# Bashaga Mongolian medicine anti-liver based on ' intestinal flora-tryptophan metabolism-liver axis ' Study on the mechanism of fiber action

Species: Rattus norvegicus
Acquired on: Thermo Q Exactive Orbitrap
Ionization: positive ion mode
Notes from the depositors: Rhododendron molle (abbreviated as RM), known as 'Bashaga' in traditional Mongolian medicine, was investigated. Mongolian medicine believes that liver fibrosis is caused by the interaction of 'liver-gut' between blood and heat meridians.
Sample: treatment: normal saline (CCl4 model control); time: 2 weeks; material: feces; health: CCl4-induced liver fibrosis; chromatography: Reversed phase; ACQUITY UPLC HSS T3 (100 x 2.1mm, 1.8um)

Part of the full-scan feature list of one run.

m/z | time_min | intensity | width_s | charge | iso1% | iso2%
153.9936 | 10.29 | 8.9e5 | 49 | - | - | -
428.3161 | 10.29 | 8.3e5 | 9 | - | - | -
142.9837 | 10.29 | 6.6e5 | 26 | - | - | -
359.1670 | 10.29 | 6.1e5 | 6 | - | - | -
540.5352 | 10.29 | 6.0e5 | 11 | - | - | -
111.9848 | 10.29 | 5.8e5 | 62 | - | - | -
165.9910 | 10.29 | 5.7e5 | 45 | - | - | -
185.0077 | 10.29 | 4.7e5 | 49 | - | - | -
357.2788 | 10.29 | 3.7e5 | 15 | - | - | -
367.3365 | 10.29 | 3.4e5 | 15 | - | - | -
111.9688 | 10.29 | 3.4e5 | 36 | - | - | -
309.2789 | 10.29 | 3.3e5 | 9 | - | - | -
949.5632 | 10.29 | 3.0e5 | 21 | - | - | -
519.3300 | 10.29 | 2.6e5 | 21 | - | - | -
605.3142 | 10.29 | 2.5e5 | 32 | - | - | -
155.9876 | 10.29 | 1.8e5 | 34 | - | - | -
531.2745 | 10.33 | 1.6e6 | 9 | - | - | -
152.9951 | 10.33 | 1.6e6 | 51 | - | - | -
475.2856 | 10.33 | 1.4e6 | 19 | 2 | 51 | -
481.2931 | 10.33 | 1.4e6 | 9 | 1 | 34 | -
394.3318 | 10.33 | 1.2e6 | 8 | - | - | -
132.0354 | 10.33 | 1.1e6 | 58 | - | - | -
587.4244 | 10.33 | 9.3e5 | 11 | - | - | -
128.9510 | 10.33 | 8.5e5 | 53 | - | - | -
523.3721 | 10.33 | 7.4e5 | 13 | 2 | 81 | -
439.3188 | 10.33 | 7.1e5 | 9 | - | - | -
178.9910 | 10.33 | 6.0e5 | 47 | - | - | -
133.0333 | 10.33 | 5.2e5 | 30 | - | - | -
140.9856 | 10.33 | 4.6e5 | 45 | - | - | -
167.9822 | 10.33 | 3.2e5 | 34 | - | - | -
589.4086 | 10.33 | 2.8e5 | 23 | - | - | -
188.9788 | 10.33 | 2.8e5 | 47 | - | - | -
100.0126 | 10.33 | 2.6e5 | 41 | - | - | -
171.9931 | 10.33 | 2.6e5 | 28 | - | - | -
603.3639 | 10.33 | 1.9e5 | 24 | - | - | -
565.4111 | 10.36 | 9.9e5 | 9 | - | - | -
495.3451 | 10.36 | 8.0e5 | 11 | - | - | -
501.3585 | 10.36 | 7.8e5 | 15 | 2 | 37 | -
112.5184 | 10.36 | 7.1e5 | 30 | - | - | -
433.3676 | 10.36 | 6.3e5 | 6 | - | - | -
100.9571 | 10.36 | 3.9e5 | 55 | - | - | -
200.2215 | 10.36 | 3.5e5 | 53 | - | - | -
503.8361 | 10.36 | 3.3e5 | 19 | - | - | -
137.9876 | 10.36 | 2.4e5 | 45 | - | - | -
139.9822 | 10.36 | 2.2e5 | 30 | - | - | -
134.5299 | 10.36 | 1.6e5 | 9 | - | - | -
256.2636 | 10.40 | 1.9e6 | 9 | - | - | -
282.2793 | 10.40 | 1.5e6 | 9 | - | - | -
114.0170 | 10.40 | 9.8e5 | 53 | - | - | -
110.5207 | 10.40 | 7.5e5 | 19 | - | - | -
130.1541 | 10.40 | 7.2e5 | 32 | - | - | -
133.5302 | 10.40 | 7.1e5 | 55 | - | - | -
185.9891 | 10.40 | 4.0e5 | 21 | - | - | -
110.0166 | 10.40 | 4.0e5 | 38 | - | - | -
142.9913 | 10.40 | 3.5e5 | 36 | - | - | -
211.0107 | 10.40 | 2.6e5 | 41 | - | - | -
108.0234 | 10.40 | 2.5e5 | 49 | - | - | -
111.0173 | 10.40 | 2.2e5 | 15 | - | - | -
734.5056 | 10.40 | 2.0e5 | 13 | - | - | -
461.7895 | 10.40 | 1.6e5 | 17 | - | - | -
129.1470 | 10.40 | 1.0e5 | 19 | - | - | -
330.3004 | 10.40 | 1.0e5 | 15 | - | - | -
543.3977 | 10.43 | 1.1e6 | 9 | 2 | 64 | -
141.9587 | 10.43 | 1.1e6 | 60 | - | - | -
455.3157 | 10.43 | 5.5e5 | 11 | - | - | -
383.3313 | 10.43 | 4.5e5 | 32 | - | - | -
145.9807 | 10.43 | 4.1e5 | 53 | - | - | -
397.3831 | 10.43 | 4.0e5 | 26 | - | - | -
123.0920 | 10.43 | 2.0e5 | 47 | - | - | -
661.4650 | 10.47 | 8.8e5 | 30 | 1 | 35 | -
523.8612 | 10.47 | 7.4e5 | 9 | - | - | -
545.3829 | 10.47 | 6.6e5 | 28 | - | - | -
180.9899 | 10.47 | 5.2e5 | 43 | - | - | -
224.0117 | 10.47 | 4.8e5 | 45 | - | - | -
226.6264 | 10.47 | 4.5e5 | 9 | - | - | -
665.4964 | 10.47 | 4.4e5 | 17 | - | - | -
371.2407 | 10.47 | 4.1e5 | 15 | - | - | -
663.4801 | 10.47 | 3.7e5 | 26 | - | - | -
631.4541 | 10.47 | 3.7e5 | 11 | - | - | -
940.6563 | 10.47 | 3.3e5 | 13 | - | - | -
573.4130 | 10.47 | 2.6e5 | 6 | - | - | -
519.3667 | 10.47 | 2.0e5 | 19 | - | - | -
591.3351 | 10.47 | 1.7e5 | 17 | - | - | -
186.9812 | 10.51 | 1.9e6 | 113 | - | - | -
501.8489 | 10.51 | 1.9e6 | 9 | 2 | 47 | -
643.4906 | 10.51 | 1.3e6 | 38 | - | - | -
479.3136 | 10.51 | 1.2e6 | 9 | - | - | -
293.2476 | 10.51 | 1.1e6 | 9 | - | - | -
413.3413 | 10.51 | 7.8e5 | 15 | - | - | -
513.3381 | 10.51 | 7.5e5 | 26 | 1 | 41 | -
479.3492 | 10.51 | 7.0e5 | 13 | - | - | -
480.3174 | 10.51 | 6.7e5 | 9 | - | - | -
852.6036 | 10.51 | 6.3e5 | 13 | - | - | -
659.4490 | 10.51 | 5.9e5 | 32 | - | - | -
490.8585 | 10.51 | 5.4e5 | 6 | - | - | -
633.4705 | 10.51 | 5.2e5 | 15 | - | - | -
607.4918 | 10.51 | 5.1e5 | 15 | - | - | -
631.4906 | 10.51 | 5.0e5 | 28 | - | - | -
896.6302 | 10.51 | 4.6e5 | 30 | - | - | -
673.4657 | 10.51 | 4.2e5 | 26 | - | - | -
641.4382 | 10.51 | 3.7e5 | 9 | - | - | -
691.4761 | 10.51 | 3.6e5 | 28 | - | - | -
465.1655 | 10.51 | 3.5e5 | 15 | - | - | -
611.4280 | 10.51 | 3.3e5 | 7 | - | - | -
172.9566 | 10.51 | 3.2e5 | 41 | - | - | -
113.5188 | 10.51 | 2.9e5 | 40 | - | - | -
543.3666 | 10.51 | 2.8e5 | 19 | - | - | -
143.9590 | 10.51 | 2.8e5 | 34 | - | - | -
111.0670 | 10.51 | 2.7e5 | 15 | - | - | -
657.4337 | 10.51 | 2.7e5 | 24 | - | - | -
406.3293 | 10.51 | 2.4e5 | 13 | - | - | -
120.5276 | 10.51 | 2.2e5 | 13 | - | - | -
617.2786 | 10.51 | 2.1e5 | 19 | - | - | -
288.2169 | 10.51 | 2.1e5 | 19 | - | - | -
507.2319 | 10.51 | 2.0e5 | 15 | - | - | -
689.4590 | 10.51 | 1.9e5 | 21 | - | - | -
122.0968 | 10.54 | 1.2e6 | 128 | - | - | -
226.0122 | 10.54 | 9.5e5 | 77 | - | - | -
130.5335 | 10.54 | 9.2e5 | 55 | - | - | -
504.3067 | 10.54 | 8.7e5 | 21 | 2 | 61 | -
140.9958 | 10.54 | 7.6e5 | 66 | - | - | -
808.5782 | 10.54 | 7.1e5 | 13 | - | - | -
398.2416 | 10.54 | 5.9e5 | 94 | - | - | -
182.0224 | 10.54 | 4.4e5 | 49 | - | - | -
228.0076 | 10.54 | 3.9e5 | 60 | - | - | -
485.3248 | 10.54 | 2.7e5 | 19 | - | - | -
228.2325 | 10.54 | 2.7e5 | 19 | - | - | -
572.3643 | 10.54 | 2.6e5 | 30 | - | - | -
145.9856 | 10.54 | 2.6e5 | 19 | - | - | -
573.4515 | 10.54 | 2.5e5 | 55 | - | - | -
813.5332 | 10.54 | 2.5e5 | 28 | - | - | -
374.7268 | 10.54 | 2.5e5 | 49 | - | - | -
602.4272 | 10.54 | 2.4e5 | 21 | - | - | -
471.3457 | 10.54 | 2.1e5 | 15 | - | - | -
433.3313 | 10.54 | 2.1e5 | 13 | - | - | -
365.3205 | 10.54 | 2.1e5 | 11 | - | - | -
369.2613 | 10.58 | 1.2e6 | 8 | - | - | -
936.6833 | 10.58 | 1.2e6 | 9 | - | - | -
364.3059 | 10.58 | 9.9e5 | 6 | - | - | -
110.5190 | 10.58 | 8.4e5 | 51 | - | - | -
764.5513 | 10.58 | 5.6e5 | 21 | - | - | -
473.3451 | 10.58 | 4.6e5 | 32 | - | - | -
661.4065 | 10.58 | 4.5e5 | 70 | - | - | -
331.2068 | 10.58 | 3.9e5 | 13 | - | - | -
360.2276 | 10.58 | 3.4e5 | 51 | - | - | -
297.2424 | 10.58 | 2.6e5 | 11 | - | - | -
507.3681 | 10.58 | 2.6e5 | 23 | - | - | -
345.7057 | 10.58 | 2.5e5 | 21 | - | - | -
200.2188 | 10.58 | 2.5e5 | 28 | - | - | -
162.9071 | 10.58 | 2.4e5 | 45 | - | - | -
443.2982 | 10.58 | 2.2e5 | 23 | - | - | -
805.4851 | 10.58 | 2.0e5 | 15 | - | - | -
224.9883 | 10.58 | 1.9e5 | 17 | - | - | -
179.9857 | 10.61 | 1.0e6 | 62 | - | - | -
155.9937 | 10.61 | 1.0e6 | 58 | - | - | -
153.0111 | 10.61 | 8.3e5 | 58 | - | - | -
399.3258 | 10.61 | 7.7e5 | 13 | - | - | -
460.3008 | 10.61 | 7.2e5 | 8 | - | - | -
429.3728 | 10.61 | 6.3e5 | 13 | - | - | -
720.5261 | 10.61 | 5.9e5 | 19 | - | - | -
142.9837 | 10.61 | 5.8e5 | 30 | - | - | -
446.1615 | 10.61 | 5.8e5 | 19 | - | - | -
469.3657 | 10.61 | 4.4e5 | 11 | - | - | -
629.4171 | 10.61 | 4.2e5 | 17 | - | - | -
203.0217 | 10.61 | 4.1e5 | 47 | - | - | -
180.0221 | 10.61 | 4.0e5 | 38 | - | - | -
216.2325 | 10.61 | 2.4e5 | 40 | - | - | -
853.5840 | 10.65 | 1.7e6 | 8 | - | - | -
461.3630 | 10.65 | 1.6e6 | 6 | - | - | -
484.3526 | 10.65 | 1.4e6 | 8 | - | - | -
443.3522 | 10.65 | 1.2e6 | 8 | - | - | -
485.3565 | 10.65 | 7.7e5 | 13 | - | - | -
108.5181 | 10.65 | 4.6e5 | 19 | - | - | -
445.3684 | 10.65 | 4.1e5 | 17 | - | - | -
461.2361 | 10.65 | 2.2e5 | 21 | - | - | -
363.2894 | 10.68 | 1.1e6 | 11 | - | - | -
201.2351 | 10.68 | 6.9e5 | 72 | - | - | -
415.3572 | 10.68 | 5.6e5 | 15 | - | - | -
135.1170 | 10.68 | 5.5e5 | 11 | - | - | -
130.9667 | 10.68 | 3.6e5 | 30 | - | - | -
167.9864 | 10.68 | 3.3e5 | 55 | - | - | -
282.2795 | 10.72 | 6.8e5 | 11 | - | - | -
632.4726 | 10.72 | 5.2e5 | 8 | - | - | -
397.3471 | 10.72 | 3.4e5 | 8 | - | - | -
483.3451 | 10.72 | 3.0e5 | 23 | - | - | -
728.4058 | 10.72 | 2.9e5 | 19 | - | - | -
605.4231 | 10.72 | 2.6e5 | 28 | - | - | -
302.1861 | 10.72 | 2.5e5 | 13 | - | - | -
514.3229 | 10.72 | 2.3e5 | 30 | - | - | -
505.2974 | 10.72 | 1.9e5 | 19 | - | - | -
421.3096 | 10.75 | 1.3e6 | 6 | - | - | -
439.3209 | 10.75 | 9.3e5 | 8 | - | - | -
130.1542 | 10.75 | 7.3e5 | 30 | - | - | -
575.4673 | 10.75 | 6.7e5 | 19 | 1 | 46 | -
221.0121 | 10.75 | 5.7e5 | 51 | - | - | -
587.3842 | 10.75 | 3.2e5 | 105 | - | - | -
570.4215 | 10.75 | 3.2e5 | 26 | - | - | -
443.8074 | 10.75 | 3.0e5 | 17 | - | - | -
617.2782 | 10.75 | 3.0e5 | 11 | - | - | -
716.4426 | 10.75 | 2.9e5 | 23 | - | - | -
101.0351 | 10.75 | 2.0e5 | 26 | - | - | -
131.9744 | 10.75 | 2.0e5 | 34 | - | - | -
151.9908 | 10.75 | 1.1e5 | 13 | - | - | -
398.3054 | 10.79 | 1.8e6 | 6 | - | - | -
200.2276 | 10.79 | 1.5e6 | 79 | - | - | -
165.0913 | 10.79 | 5.5e5 | 11 | - | - | -
533.3276 | 10.79 | 3.9e5 | 15 | 2 | 76 | -
195.0094 | 10.79 | 3.7e5 | 17 | - | - | -
170.9811 | 10.79 | 3.2e5 | 13 | - | - | -
282.9107 | 10.79 | 2.8e5 | 25 | - | - | -
109.5245 | 10.79 | 2.7e5 | 40 | - | - | -
354.3003 | 10.79 | 2.5e5 | 11 | - | - | -
471.2995 | 10.79 | 2.2e5 | 15 | - | - | -
533.4208 | 10.79 | 2.0e5 | 17 | - | - | -
257.1149 | 10.79 | 1.8e5 | 19 | - | - | -
301.1623 | 10.79 | 1.1e5 | 28 | - | - | -
397.3832 | 10.82 | 7.2e5 | 11 | - | - | -
401.3420 | 10.82 | 5.4e5 | 15 | - | - | -
307.2633 | 10.82 | 4.7e5 | 9 | - | - | -
445.1684 | 10.82 | 4.5e5 | 17 | - | - | -
441.3320 | 10.82 | 3.6e5 | 19 | - | - | -
513.4195 | 10.82 | 3.4e5 | 25 | - | - | -
465.8211 | 10.82 | 2.8e5 | 19 | - | - | -
301.1260 | 10.82 | 2.5e5 | 30 | - | - | -
150.0269 | 10.82 | 1.1e5 | 21 | - | - | -
243.9417 | 10.86 | 2.8e5 | 28 | - | - | -
200.2686 | 10.86 | 2.4e5 | 21 | - | - | -
556.3116 | 10.86 | 2.4e5 | 19 | - | - | -
281.2477 | 10.89 | 1.2e6 | 9 | - | - | -
330.3004 | 10.89 | 3.8e5 | 11 | - | - | -
380.3007 | 10.89 | 3.0e5 | 17 | - | - | -
382.3320 | 10.89 | 2.8e5 | 11 | - | - | -
381.3155 | 10.89 | 2.2e5 | 15 | - | - | -
528.3181 | 10.89 | 1.9e5 | 25 | - | - | -
100.0134 | 10.89 | 1.1e5 | 19 | - | - | -
137.0250 | 10.89 | 1.0e5 | 28 | - | - | -
675.4806 | 10.93 | 1.2e6 | 21 | - | - | -
245.2261 | 10.93 | 6.7e5 | 8 | - | - | -
309.2424 | 10.93 | 6.4e5 | 13 | - | - | -
263.2371 | 10.93 | 6.0e5 | 11 | - | - | -
163.1482 | 10.93 | 5.5e5 | 11 | - | - | -
573.4133 | 10.93 | 5.4e5 | 6 | - | - | -
277.2164 | 10.93 | 5.4e5 | 21 | - | - | -
453.3342 | 10.93 | 5.2e5 | 11 | - | - | -
370.3316 | 10.93 | 4.8e5 | 11 | - | - | -
600.3881 | 10.93 | 4.0e5 | 15 | - | - | -
445.2773 | 10.93 | 3.3e5 | 23 | - | - | -
691.4747 | 10.93 | 3.3e5 | 41 | - | - | -
341.2676 | 10.93 | 3.2e5 | 8 | - | - | -
629.4755 | 10.93 | 3.2e5 | 11 | - | - | -
774.4116 | 10.93 | 2.5e5 | 13 | - | - | -
473.3086 | 10.93 | 2.3e5 | 6 | - | - | -
389.2485 | 10.93 | 2.1e5 | 17 | - | - | -
600.4321 | 10.93 | 1.1e5 | 15 | - | - | -
203.1797 | 10.97 | 1.8e6 | 8 | - | - | -
193.1590 | 10.97 | 1.7e6 | 8 | - | - | -
175.1484 | 10.97 | 9.6e5 | 11 | - | - | -
615.4594 | 10.97 | 9.5e5 | 11 | - | - | -
233.1900 | 10.97 | 9.1e5 | 6 | - | - | -
191.1795 | 10.97 | 8.7e5 | 6 | - | - | -
441.3731 | 10.97 | 8.7e5 | 28 | 1 | 35 | -
613.4441 | 10.97 | 7.3e5 | 8 | - | - | -
215.1795 | 10.97 | 7.3e5 | 8 | - | - | -
229.1950 | 10.97 | 7.0e5 | 8 | - | - | -
257.2264 | 10.97 | 6.9e5 | 8 | - | - | -
231.2109 | 10.97 | 6.5e5 | 8 | - | - | -
504.4415 | 10.97 | 6.5e5 | 13 | - | - | -
133.1014 | 10.97 | 5.8e5 | 8 | - | - | -
575.3949 | 10.97 | 5.2e5 | 13 | - | - | -
476.4097 | 10.97 | 5.0e5 | 6 | - | - | -
371.2407 | 10.97 | 4.4e5 | 21 | - | - | -
475.3400 | 10.97 | 4.3e5 | 11 | - | - | -
161.1326 | 10.97 | 3.9e5 | 8 | - | - | -
123.1171 | 10.97 | 3.6e5 | 13 | - | - | -
781.5277 | 10.97 | 1.5e5 | 15 | - | - | -
545.3240 | 10.97 | 1.3e5 | 15 | - | - | -
284.2948 | 11.00 | 2.0e6 | 13 | - | - | -
452.3947 | 11.00 | 1.7e6 | 8 | 1 | 25 | -
123.0794 | 11.00 | 1.7e6 | 11 | - | - | -
457.3499 | 11.00 | 1.6e6 | 8 | 1 | 22 | -
413.3237 | 11.00 | 1.4e6 | 6 | - | - | -
369.2975 | 11.00 | 8.7e5 | 9 | - | - | -
391.3418 | 11.00 | 7.8e5 | 6 | - | - | -
555.8600 | 11.00 | 6.9e5 | 6 | - | - | -
408.3684 | 11.00 | 6.3e5 | 9 | - | - | -
553.3831 | 11.00 | 6.2e5 | 15 | - | - | -
427.3199 | 11.00 | 2.5e5 | 11 | - | - | -
130.1542 | 11.04 | 7.9e5 | 41 | - | - | -
533.8468 | 11.04 | 7.4e5 | 11 | - | - | -
429.3365 | 11.04 | 7.3e5 | 9 | - | - | -
469.3264 | 11.04 | 6.9e5 | 17 | - | - | -
531.3685 | 11.04 | 6.6e5 | 6 | - | - | -
556.5301 | 11.04 | 5.4e5 | 17 | - | - | -
461.3257 | 11.04 | 2.6e5 | 13 | - | - | -
443.8076 | 11.04 | 2.6e5 | 13 | - | - | -
445.3313 | 11.07 | 9.9e5 | 9 | - | - | -
430.3315 | 11.07 | 3.3e5 | 9 | - | - | -
431.3523 | 11.07 | 3.1e5 | 15 | - | - | -
316.1831 | 11.07 | 2.2e5 | 32 | - | - | -
956.6509 | 11.11 | 9.5e5 | 13 | - | - | -
554.1759 | 11.11 | 8.2e5 | 9 | - | - | -
165.0913 | 11.11 | 5.5e5 | 9 | - | - | -
422.2746 | 11.11 | 2.6e5 | 13 | - | - | -
640.5143 | 11.11 | 2.4e5 | 28 | - | - | -
295.2269 | 11.11 | 2.2e5 | 41 | - | - | -
868.5988 | 11.14 | 8.6e5 | 13 | - | - | -
396.3473 | 11.14 | 6.6e5 | 11 | - | - | -
421.3316 | 11.14 | 5.3e5 | 6 | - | - | -
311.2579 | 11.14 | 3.3e5 | 11 | - | - | -
357.1470 | 11.14 | 3.1e5 | 26 | - | - | -
499.3398 | 11.14 | 3.0e5 | 13 | - | - | -
457.3310 | 11.14 | 2.8e5 | 32 | - | - | -
674.4677 | 11.14 | 2.8e5 | 53 | - | - | -
690.4032 | 11.14 | 1.4e5 | 21 | - | - | -
362.3056 | 11.18 | 1.6e6 | 9 | - | - | -
201.2354 | 11.18 | 8.0e5 | 55 | - | - | -
824.5729 | 11.18 | 7.9e5 | 6 | - | - | -
829.5286 | 11.18 | 7.4e5 | 6 | - | - | -
354.3002 | 11.18 | 6.6e5 | 9 | - | - | -
230.1400 | 11.18 | 4.6e5 | 58 | - | - | -
200.2176 | 11.18 | 2.9e5 | 51 | - | - | -
302.1859 | 11.18 | 2.7e5 | 9 | - | - | -
533.4201 | 11.18 | 2.4e5 | 17 | - | - | -
785.5020 | 11.22 | 6.8e5 | 6 | - | - | -
642.5298 | 11.22 | 6.0e5 | 11 | - | - | -
297.2425 | 11.22 | 4.1e5 | 13 | - | - | -
280.2354 | 11.22 | 2.4e5 | 30 | - | - | -
432.7692 | 11.22 | 2.3e5 | 17 | - | - | -
565.2737 | 11.22 | 2.3e5 | 21 | - | - | -
359.1677 | 11.22 | 2.0e5 | 19 | - | - | -
663.2846 | 11.22 | 1.8e5 | 15 | - | - | -
413.3415 | 11.25 | 1.6e6 | 11 | 1 | 23 | -
384.3472 | 11.25 | 1.1e6 | 13 | 1 | 29 | -
219.1744 | 11.25 | 8.1e5 | 8 | - | - | -
177.1639 | 11.25 | 6.2e5 | 17 | - | - | -
355.2456 | 11.25 | 1.9e5 | 19 | - | - | -
483.3817 | 11.29 | 1.4e6 | 9 | 1 | 37 | -
453.3345 | 11.29 | 7.5e5 | 11 | - | - | -
425.3781 | 11.29 | 4.3e5 | 15 | - | - | -
397.3476 | 11.29 | 4.1e5 | 19 | - | - | -
558.3849 | 11.29 | 3.2e5 | 58 | - | - | -
440.2861 | 11.29 | 3.1e5 | 24 | - | - | -
626.4833 | 11.29 | 2.7e5 | 6 | - | - | -
257.1150 | 11.29 | 2.6e5 | 11 | - | - | -
426.2335 | 11.29 | 2.0e5 | 24 | - | - | -
446.7661 | 11.29 | 1.8e5 | 36 | - | - | -
469.3291 | 11.32 | 1.3e6 | 11 | 1 | 32 | -
380.2094 | 11.32 | 1.2e6 | 9 | - | - | -
279.2320 | 11.32 | 1.2e6 | 36 | - | - | -
440.3259 | 11.32 | 1.2e6 | 9 | 1 | 42 | -
613.4443 | 11.32 | 1.2e6 | 11 | 1 | 46 | -
631.4905 | 11.32 | 1.1e6 | 24 | 1 | 42 | -
643.4546 | 11.32 | 1.1e6 | 24 | 1 | 44 | -
447.3470 | 11.32 | 1.1e6 | 15 | 1 | 28 | -
627.4601 | 11.32 | 9.9e5 | 39 | 1 | 47 | -
615.4593 | 11.32 | 9.9e5 | 45 | 1 | 44 | -
455.3135 | 11.32 | 8.8e5 | 13 | - | - | -
591.4607 | 11.32 | 6.4e5 | 9 | - | - | -
641.4386 | 11.32 | 6.3e5 | 19 | 1 | 46 | -
479.3498 | 11.32 | 5.8e5 | 13 | - | - | -
309.2423 | 11.32 | 5.8e5 | 11 | - | - | -
611.4645 | 11.32 | 5.6e5 | 21 | 1 | 58 | -
613.4797 | 11.32 | 5.3e5 | 13 | - | - | -
629.4738 | 11.32 | 5.0e5 | 17 | - | - | -
659.4846 | 11.32 | 4.9e5 | 19 | - | - | -
641.4745 | 11.32 | 4.4e5 | 11 | - | - | -
454.3376 | 11.32 | 4.3e5 | 15 | - | - | -
625.4434 | 11.32 | 4.2e5 | 32 | - | - | -
468.3534 | 11.32 | 4.1e5 | 66 | - | - | -
638.5353 | 11.32 | 3.9e5 | 32 | - | - | -
605.4765 | 11.32 | 3.6e5 | 26 | - | - | -
382.2050 | 11.32 | 3.6e5 | 6 | - | - | -
625.4803 | 11.32 | 3.3e5 | 19 | - | - | -
383.3309 | 11.32 | 3.3e5 | 13 | - | - | -
721.3242 | 11.32 | 3.1e5 | 32 | - | - | -
501.3554 | 11.32 | 3.0e5 | 26 | - | - | -
571.3976 | 11.32 | 2.7e5 | 21 | - | - | -
601.4440 | 11.32 | 2.7e5 | 21 | - | - | -
655.4543 | 11.32 | 2.4e5 | 24 | - | - | -
603.3642 | 11.32 | 2.3e5 | 26 | - | - | -
443.2985 | 11.32 | 2.1e5 | 11 | - | - | -
619.4554 | 11.32 | 1.8e5 | 21 | - | - | -
303.2724 | 11.32 | 1.6e5 | 43 | - | - | -
200.2109 | 11.32 | 1.6e5 | 19 | - | - | -
784.5781 | 11.36 | 1.0e6 | 6 | - | - | -
645.4120 | 11.36 | 7.1e5 | 13 | 1 | 44 | -
676.4832 | 11.36 | 4.3e5 | 30 | - | - | -
427.3190 | 11.36 | 4.1e5 | 11 | - | - | -
471.2996 | 11.36 | 4.0e5 | 34 | - | - | -
311.2578 | 11.36 | 3.7e5 | 11 | - | - | -
498.2699 | 11.36 | 3.7e5 | 69 | - | - | -
610.1843 | 11.36 | 3.5e5 | 43 | - | - | -
721.5776 | 11.36 | 3.2e5 | 11 | - | - | -
589.4826 | 11.36 | 2.9e5 | 21 | - | - | -
243.0841 | 11.36 | 2.7e5 | 17 | - | - | -
657.4338 | 11.36 | 2.6e5 | 11 | - | - | -
849.6284 | 11.36 | 2.5e5 | 26 | - | - | -
587.4094 | 11.36 | 2.3e5 | 11 | - | - | -
210.9980 | 11.36 | 2.2e5 | 19 | - | - | -
545.3815 | 11.36 | 2.2e5 | 11 | - | - | -
